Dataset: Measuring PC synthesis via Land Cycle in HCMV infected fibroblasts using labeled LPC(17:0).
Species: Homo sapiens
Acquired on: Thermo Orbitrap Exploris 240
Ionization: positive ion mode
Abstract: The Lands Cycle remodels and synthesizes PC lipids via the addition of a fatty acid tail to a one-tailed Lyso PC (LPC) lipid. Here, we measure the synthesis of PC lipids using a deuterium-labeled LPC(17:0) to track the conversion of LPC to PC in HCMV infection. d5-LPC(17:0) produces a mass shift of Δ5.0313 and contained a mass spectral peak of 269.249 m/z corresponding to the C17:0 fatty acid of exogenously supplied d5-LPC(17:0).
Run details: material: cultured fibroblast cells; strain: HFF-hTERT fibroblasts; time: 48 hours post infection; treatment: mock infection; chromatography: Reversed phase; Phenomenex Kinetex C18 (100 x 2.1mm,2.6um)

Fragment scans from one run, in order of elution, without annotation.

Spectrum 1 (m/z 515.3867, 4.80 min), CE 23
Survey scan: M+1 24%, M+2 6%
<peaks>
picco 184.0732: 100
picco 104.1069: 75
picco 499.3828: 35
picco 377.3064: 31
picco 185.0768: 29
picco 105.1103: 21
picco 186.0779: 13
picco 475.3953: 12
picco 105.9570: 11
picco 397.7662: 11
picco 65.9764: 11
picco 80.9385: 10
picco 234.0981: 10
picco 56.9796: 10
</peaks>

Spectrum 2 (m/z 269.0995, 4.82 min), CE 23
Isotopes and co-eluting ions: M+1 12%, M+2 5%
<peaks>
picco 269.0992: 100
picco 269.2477: 1
picco 269.2267: 1
picco 269.1899: 1
</peaks>

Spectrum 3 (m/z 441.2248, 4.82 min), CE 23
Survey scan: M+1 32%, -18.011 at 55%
<peaks>
picco 441.2245: 100
picco 97.8800: 2
picco 369.8419: 2
picco 180.8191: 2
picco 327.9838: 2
picco 54.0280: 2
</peaks>

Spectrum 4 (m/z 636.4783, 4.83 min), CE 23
<peaks>
picco 184.0733: 100
picco 553.9321: 2
</peaks>

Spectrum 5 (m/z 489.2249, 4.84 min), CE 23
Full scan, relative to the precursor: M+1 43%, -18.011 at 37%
<peaks>
picco 489.2255: 100
picco 401.1580: 3
picco 446.7231: 3
picco 138.0307: 3
picco 167.1780: 3
picco 333.0380: 3
picco 104.0575: 3
picco 447.2480: 3
picco 137.9050: 3
picco 79.8788: 2
</peaks>

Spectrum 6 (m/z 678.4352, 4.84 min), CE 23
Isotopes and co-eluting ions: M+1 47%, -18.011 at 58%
<peaks>
picco 184.0733: 100
picco 678.4332: 37
picco 207.9633: 4
picco 495.3282: 4
picco 104.1070: 4
picco 124.9019: 4
picco 133.1408: 4
picco 217.0969: 4
picco 459.1559: 3
picco 408.1960: 3
</peaks>

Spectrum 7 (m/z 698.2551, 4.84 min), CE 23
<peaks>
picco 184.0735: 100
picco 295.1034: 56
picco 239.0950: 47
picco 369.1220: 43
picco 514.8801: 25
picco 188.0440: 23
picco 224.8681: 22
picco 95.9377: 21
</peaks>

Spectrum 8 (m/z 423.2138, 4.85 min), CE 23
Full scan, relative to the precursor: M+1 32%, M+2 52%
<peaks>
picco 423.2142: 100
picco 89.0598: 5
picco 222.8394: 4
picco 320.0835: 3
picco 94.1068: 3
picco 73.1032: 3
picco 169.9447: 3
picco 59.8965: 3
picco 184.7900: 3
picco 54.0153: 3
</peaks>

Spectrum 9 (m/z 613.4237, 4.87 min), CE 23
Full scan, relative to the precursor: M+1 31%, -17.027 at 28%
<peaks>
picco 184.0733: 100
picco 613.4229: 64
picco 357.0675: 23
picco 356.0675: 14
picco 358.0699: 12
picco 355.0711: 10
picco 239.0956: 7
picco 489.3563: 7
picco 221.0852: 6
picco 270.1197: 6
picco 306.1382: 6
picco 514.6934: 6
picco 249.9386: 6
picco 104.0318: 5
picco 123.1105: 5
picco 95.9418: 5
</peaks>

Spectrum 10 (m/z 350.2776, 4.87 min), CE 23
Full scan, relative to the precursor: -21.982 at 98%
<peaks>
picco 350.2776: 100
picco 88.9782: 5
picco 90.9768: 5
picco 196.0634: 3
</peaks>

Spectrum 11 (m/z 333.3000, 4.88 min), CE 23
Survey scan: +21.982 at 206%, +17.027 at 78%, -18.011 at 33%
<peaks>
picco 158.1497: 100
picco 277.8091: 88
picco 73.0653: 83
picco 279.1513: 82
picco 81.0848: 78
picco 77.0669: 74
</peaks>

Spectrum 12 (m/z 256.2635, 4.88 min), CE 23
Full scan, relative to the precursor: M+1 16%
<peaks>
picco 256.2632: 100
</peaks>
